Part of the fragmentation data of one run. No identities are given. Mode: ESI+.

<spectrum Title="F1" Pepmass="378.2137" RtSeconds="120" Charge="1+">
<mz>97.105 99.050 115.124 141.108 157.024 248.175 343.227 360.265 361.198 378.215</mz>
<intensity>295 429 391 250 573 389 271 470 1000 378</intensity>
</spectrum>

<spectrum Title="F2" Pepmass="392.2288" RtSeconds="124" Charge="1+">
<mz>99.035 113.024 123.036 149.080 157.026 329.166 356.197 357.132 374.274 375.180</mz>
<intensity>240 200 140 108 208 157 111 330 484 1000</intensity>
</spectrum>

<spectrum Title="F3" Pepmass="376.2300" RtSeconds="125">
<mz>97.126 99.050 113.063 157.032 169.085 299.155 313.217 331.198 341.088 359.296</mz>
<intensity>106 358 92 629 116 86 114 113 490 1000</intensity>
</spectrum>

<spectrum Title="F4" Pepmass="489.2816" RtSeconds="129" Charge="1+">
<mz>391.062 429.111 444.322 454.249 471.406 472.278 477.330 480.265 480.920 483.123</mz>
<intensity>222 214 188 224 824 861 238 387 1000 301</intensity>
</spectrum>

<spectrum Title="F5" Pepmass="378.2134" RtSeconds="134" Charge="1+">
<mz>99.063 229.780 265.297 273.880 316.744 318.037 354.947 360.299 361.181 369.391</mz>
<intensity>36 33 36 57 68 41 138 41 61 1000</intensity>
</spectrum>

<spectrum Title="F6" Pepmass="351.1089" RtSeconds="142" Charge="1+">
<mz>123.142 177.189 263.156 271.316 291.191 293.218 305.224 308.294 309.253 333.252</mz>
<intensity>206 80 106 89 189 254 214 88 87 1000</intensity>
</spectrum>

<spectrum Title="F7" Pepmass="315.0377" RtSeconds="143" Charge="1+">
<mz>219.159 226.776 255.149 269.225 271.146 279.204 283.049 287.133 297.184 298.241</mz>
<intensity>79 25 103 106 40 50 1000 444 872 128</intensity>
</spectrum>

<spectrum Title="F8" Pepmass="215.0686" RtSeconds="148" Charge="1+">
<mz>71.066 83.099 97.037 101.092 119.051 137.102 165.060 183.054 185.083 197.146</mz>
<intensity>71 191 100 233 1000 23 105 22 23 44</intensity>
</spectrum>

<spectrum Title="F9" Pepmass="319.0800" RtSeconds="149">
<mz>99.127 151.178 157.122 169.151 259.196 263.307 273.311 277.095 301.188 302.146</mz>
<intensity>206 135 163 161 179 114 173 149 865 1000</intensity>
</spectrum>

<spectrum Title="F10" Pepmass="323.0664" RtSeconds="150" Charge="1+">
<mz>197.076 209.125 227.041 235.200 245.068 263.172 273.022 277.263 291.040 305.098</mz>
<intensity>232 29 271 29 1000 54 163 39 805 565</intensity>
</spectrum>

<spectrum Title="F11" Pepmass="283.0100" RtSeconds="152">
<mz>89.089 133.103 177.088 195.155 209.185 221.116 225.091 239.208 247.204 265.215</mz>
<intensity>480 840 1000 142 48 173 61 153 48 266</intensity>
</spectrum>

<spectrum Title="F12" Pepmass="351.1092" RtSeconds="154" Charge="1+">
<mz>123.051 193.162 236.975 249.076 251.192 291.098 293.104 305.188 319.138 333.167</mz>
<intensity>418 445 576 259 315 1000 463 308 273 965</intensity>
</spectrum>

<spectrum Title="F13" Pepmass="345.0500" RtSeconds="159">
<mz>104.993 148.998 180.979 219.040 227.069 249.051 262.899 262.982 313.023 345.049</mz>
<intensity>191 25 23 26 26 39 20 277 80 1000</intensity>
</spectrum>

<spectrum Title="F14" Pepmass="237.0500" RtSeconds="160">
<mz>123.066 125.071 163.210 177.216 179.111 191.216 195.187 205.032 209.162 219.138</mz>
<intensity>140 53 51 154 238 165 64 200 82 1000</intensity>
</spectrum>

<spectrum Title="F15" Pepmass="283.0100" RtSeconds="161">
<mz>89.101 133.058 177.107 195.121 209.095 221.198 223.200 225.161 239.234 265.160</mz>
<intensity>408 751 1000 341 317 110 187 99 181 622</intensity>
</spectrum>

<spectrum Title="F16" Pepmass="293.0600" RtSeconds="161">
<mz>97.005 101.060 119.071 128.954 149.037 167.048 197.058 215.069 233.116 243.019</mz>
<intensity>555 121 204 850 124 205 877 1000 108 279</intensity>
</spectrum>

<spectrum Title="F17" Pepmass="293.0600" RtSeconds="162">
<mz>128.915 197.038 205.170 211.055 215.030 233.115 235.158 243.012 260.987 275.025</mz>
<intensity>104 452 66 53 1000 86 41 176 976 750</intensity>
</spectrum>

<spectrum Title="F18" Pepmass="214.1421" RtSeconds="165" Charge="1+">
<mz>154.119 155.076 168.141 171.218 182.117 185.106 186.219 195.133 196.213 197.245</mz>
<intensity>199 126 179 684 282 354 214 122 1000 780</intensity>
</spectrum>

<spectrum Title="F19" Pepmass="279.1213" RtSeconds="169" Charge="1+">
<mz>183.048 191.078 201.015 205.164 215.018 219.182 221.102 233.181 243.156 261.155</mz>
<intensity>90 361 108 80 80 197 197 149 120 1000</intensity>
</spectrum>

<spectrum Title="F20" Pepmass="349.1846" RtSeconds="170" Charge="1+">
<mz>235.217 247.193 249.134 261.156 289.222 291.193 303.298 317.156 331.230 332.250</mz>
<intensity>193 167 234 223 408 238 141 209 1000 162</intensity>
</spectrum>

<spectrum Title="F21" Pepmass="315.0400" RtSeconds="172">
<mz>118.987 219.040 241.098 255.114 255.161 283.012 283.109 287.140 297.128 315.038</mz>
<intensity>23 35 59 238 23 106 238 25 15 1000</intensity>
</spectrum>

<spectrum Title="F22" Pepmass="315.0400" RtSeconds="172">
<mz>181.115 227.217 255.153 269.166 273.139 279.154 283.105 296.339 297.115 298.190</mz>
<intensity>48 48 332 154 47 65 1000 56 417 105</intensity>
</spectrum>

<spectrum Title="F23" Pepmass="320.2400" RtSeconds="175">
<mz>86.117 97.090 99.129 115.142 146.102 157.060 175.214 285.125 302.239 303.150</mz>
<intensity>729 67 99 62 1000 98 93 178 176 668</intensity>
</spectrum>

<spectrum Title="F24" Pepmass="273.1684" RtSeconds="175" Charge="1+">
<mz>163.119 213.240 215.043 227.160 231.171 237.155 241.218 245.182 255.089 256.193</mz>
<intensity>78 138 200 221 72 73 97 112 1000 539</intensity>
</spectrum>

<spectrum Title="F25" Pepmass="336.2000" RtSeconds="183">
<mz>101.106 115.091 123.079 131.116 276.203 277.158 290.251 301.087 318.173 319.242</mz>
<intensity>227 255 180 136 166 210 139 237 1000 785</intensity>
</spectrum>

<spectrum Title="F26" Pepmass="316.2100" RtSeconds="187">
<mz>102.109 176.096 184.195 216.100 256.170 257.186 260.143 281.182 298.261 299.130</mz>
<intensity>125 132 57 1000 99 63 61 39 62 282</intensity>
</spectrum>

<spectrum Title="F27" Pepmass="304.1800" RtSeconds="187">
<mz>97.087 109.074 113.037 127.128 169.191 215.124 227.197 269.076 286.351 287.144</mz>
<intensity>71 50 57 49 78 48 63 162 234 1000</intensity>
</spectrum>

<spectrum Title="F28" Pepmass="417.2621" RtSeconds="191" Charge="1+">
<mz>99.040 123.077 157.052 169.154 341.182 355.221 373.216 383.164 400.346 401.226</mz>
<intensity>168 84 91 96 203 88 194 368 312 1000</intensity>
</spectrum>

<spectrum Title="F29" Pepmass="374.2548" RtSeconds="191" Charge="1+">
<mz>113.060 146.118 374.255</mz>
<intensity>403 801 1000</intensity>
</spectrum>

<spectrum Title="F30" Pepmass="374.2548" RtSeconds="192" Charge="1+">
<mz>86.113 113.072 146.132 169.114 297.193 311.198 329.249 339.201 356.345 357.191</mz>
<intensity>474 259 1000 32 36 25 37 62 76 292</intensity>
</spectrum>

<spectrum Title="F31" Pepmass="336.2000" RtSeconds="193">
<mz>95.086 97.065 99.044 101.060 115.076 123.081 131.071 141.091 277.144 318.212</mz>
<intensity>334 649 685 1000 599 546 854 419 479 895</intensity>
</spectrum>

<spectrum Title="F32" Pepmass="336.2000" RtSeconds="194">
<mz>95.119 97.134 113.093 115.091 269.227 276.234 277.143 301.251 318.210 319.152</mz>
<intensity>170 208 108 181 127 148 510 136 1000 715</intensity>
</spectrum>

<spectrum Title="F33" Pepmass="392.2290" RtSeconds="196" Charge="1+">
<mz>97.073 99.083 101.139 113.056 123.147 157.063 357.251 374.340 375.229 392.233</mz>
<intensity>198 261 122 246 127 255 373 558 1000 331</intensity>
</spectrum>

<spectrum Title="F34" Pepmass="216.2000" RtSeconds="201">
<mz>88.092 156.111 158.081 170.204 172.208 174.222 175.040 180.188 198.215 213.146</mz>
<intensity>44 39 56 55 53 63 91 95 1000 28</intensity>
</spectrum>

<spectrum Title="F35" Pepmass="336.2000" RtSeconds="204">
<mz>97.065 99.044 101.060 113.060 123.081 131.070 235.120 276.130 318.205 318.249</mz>
<intensity>531 475 591 423 466 385 392 347 1000 442</intensity>
</spectrum>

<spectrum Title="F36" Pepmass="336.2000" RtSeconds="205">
<mz>95.122 97.070 115.028 215.082 276.122 290.310 301.184 304.222 318.137 319.107</mz>
<intensity>81 178 157 105 91 102 123 83 1000 532</intensity>
</spectrum>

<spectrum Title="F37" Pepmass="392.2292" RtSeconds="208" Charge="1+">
<mz>97.091 99.055 113.043 115.139 157.106 329.250 357.292 373.391 374.304 375.172</mz>
<intensity>122 234 192 138 238 131 280 114 518 1000</intensity>
</spectrum>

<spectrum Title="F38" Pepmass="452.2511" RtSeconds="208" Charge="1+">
<mz>97.065 99.044 165.032 331.132 332.135 378.096 388.198 395.103 396.106 434.158</mz>
<intensity>151 171 154 277 976 412 650 220 1000 565</intensity>
</spectrum>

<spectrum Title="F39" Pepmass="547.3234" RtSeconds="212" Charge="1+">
<mz>417.250 449.196 459.363 487.256 489.427 512.242 515.459 528.700 529.465 530.362</mz>
<intensity>443 102 144 171 152 192 136 473 1000 689</intensity>
</spectrum>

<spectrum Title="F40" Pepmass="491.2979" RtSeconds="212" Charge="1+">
<mz>111.079 113.071 123.043 157.114 362.119 415.285 432.287 457.301 474.398 475.234</mz>
<intensity>129 127 153 122 375 124 185 329 1000 709</intensity>
</spectrum>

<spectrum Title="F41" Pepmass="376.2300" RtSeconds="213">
<mz>97.089 99.015 157.073 169.120 246.225 299.114 313.188 341.062 358.338 359.185</mz>
<intensity>91 317 484 83 76 78 94 402 223 1000</intensity>
</spectrum>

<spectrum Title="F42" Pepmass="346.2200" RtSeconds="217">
<mz>99.109 113.031 269.204 271.200 283.192 295.186 301.242 311.213 328.226 329.193</mz>
<intensity>30 75 39 56 47 81 90 89 170 1000</intensity>
</spectrum>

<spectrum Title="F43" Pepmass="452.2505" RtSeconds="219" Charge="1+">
<mz>99.042 113.012 123.065 388.309 392.269 395.019 396.128 433.283 434.300 435.244</mz>
<intensity>318 377 219 630 197 403 877 348 1000 408</intensity>
</spectrum>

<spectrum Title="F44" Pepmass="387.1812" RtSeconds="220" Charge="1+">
<mz>105.070 119.014 127.001 233.053 245.117 263.035 265.073 281.068 331.174 369.228</mz>
<intensity>1000 75 166 47 57 155 91 426 57 132</intensity>
</spectrum>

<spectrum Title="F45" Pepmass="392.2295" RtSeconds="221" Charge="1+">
<mz>97.038 99.027 113.014 115.119 157.075 171.066 329.268 357.070 374.245 375.161</mz>
<intensity>229 221 259 130 236 128 126 504 621 1000</intensity>
</spectrum>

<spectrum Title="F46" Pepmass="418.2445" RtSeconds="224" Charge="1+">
<mz>99.044 121.101 123.081 149.096 258.085 298.277 349.777 369.396 401.304 418.250</mz>
<intensity>774 634 1000 570 488 546 501 543 702 617</intensity>
</spectrum>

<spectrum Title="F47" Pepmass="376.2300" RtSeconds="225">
<mz>97.058 99.069 113.144 157.036 169.141 299.232 313.192 341.159 357.355 359.017</mz>
<intensity>118 318 122 519 87 93 83 353 81 1000</intensity>
</spectrum>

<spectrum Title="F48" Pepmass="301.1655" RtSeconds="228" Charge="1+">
<mz>191.128 213.143 240.266 241.161 243.108 255.188 259.211 273.229 283.153 284.123</mz>
<intensity>100 127 274 260 129 196 170 99 1000 395</intensity>
</spectrum>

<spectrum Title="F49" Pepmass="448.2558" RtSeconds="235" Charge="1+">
<mz>99.086 115.092 123.037 157.057 169.063 318.147 403.195 413.205 430.438 431.211</mz>
<intensity>143 160 149 158 248 309 195 361 425 1000</intensity>
</spectrum>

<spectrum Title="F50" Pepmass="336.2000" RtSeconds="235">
<mz>102.950 123.081 135.879 145.000 184.159 222.149 248.174 269.972 310.736 318.210</mz>
<intensity>181 319 223 219 195 259 202 183 182 1000</intensity>
</spectrum>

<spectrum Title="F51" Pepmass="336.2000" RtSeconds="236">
<mz>97.011 101.137 115.107 276.133 278.128 290.279 294.237 300.225 318.184 319.094</mz>
<intensity>124 92 114 93 79 83 77 88 1000 490</intensity>
</spectrum>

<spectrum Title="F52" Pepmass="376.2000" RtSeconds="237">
<mz>97.062 99.028 113.065 157.019 169.154 299.021 341.165 357.422 358.391 359.163</mz>
<intensity>93 366 102 413 62 101 311 112 265 1000</intensity>
</spectrum>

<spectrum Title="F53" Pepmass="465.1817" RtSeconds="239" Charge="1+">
<mz>331.133 377.046 387.187 405.232 409.100 433.118 433.727 447.314</mz>
<intensity>40 37 658 20 521 1000 23 69</intensity>
</spectrum>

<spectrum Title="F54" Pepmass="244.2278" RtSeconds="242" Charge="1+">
<mz>87.080 100.075 104.077 167.156 226.198 227.164 244.230</mz>
<intensity>75 482 33 22 383 194 1000</intensity>
</spectrum>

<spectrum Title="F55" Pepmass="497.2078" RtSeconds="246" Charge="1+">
<mz>197.074 301.186 401.268 409.163 419.223 419.845 441.193 447.205 465.220 479.244</mz>
<intensity>134 29 430 21 1000 29 49 224 563 285</intensity>
</spectrum>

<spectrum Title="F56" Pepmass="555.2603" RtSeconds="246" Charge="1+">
<mz>123.042 137.058 181.084 195.100 197.058 237.111 245.095 401.210 419.221 423.004</mz>
<intensity>1000 415 343 366 354 400 330 578 333 358</intensity>
</spectrum>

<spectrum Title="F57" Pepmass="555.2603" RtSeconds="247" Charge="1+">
<mz>425.240 465.389 467.311 492.905 495.351 497.270 499.055 537.393 538.448 546.827</mz>
<intensity>81 82 43 58 65 1000 58 126 47 73</intensity>
</spectrum>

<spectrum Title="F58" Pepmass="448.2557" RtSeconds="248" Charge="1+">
<mz>99.044 169.070 318.196 391.200 392.113 413.193 429.347 430.424 431.240 448.255</mz>
<intensity>152 245 320 164 846 335 153 530 1000 309</intensity>
</spectrum>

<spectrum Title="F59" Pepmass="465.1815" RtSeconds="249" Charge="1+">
<mz>331.155 377.108 387.209 409.116 433.185</mz>
<intensity>37 27 643 643 1000</intensity>
</spectrum>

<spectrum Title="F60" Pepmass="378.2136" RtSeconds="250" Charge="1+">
<mz>97.068 99.022 113.064 115.134 123.105 141.004 157.042 248.162 360.319 361.282</mz>
<intensity>562 1000 536 974 760 731 494 635 566 807</intensity>
</spectrum>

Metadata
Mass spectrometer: LTQ Velos ETD
Run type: pooled QC
Method: LC-MS/MS lipidomics, positive mode
Study: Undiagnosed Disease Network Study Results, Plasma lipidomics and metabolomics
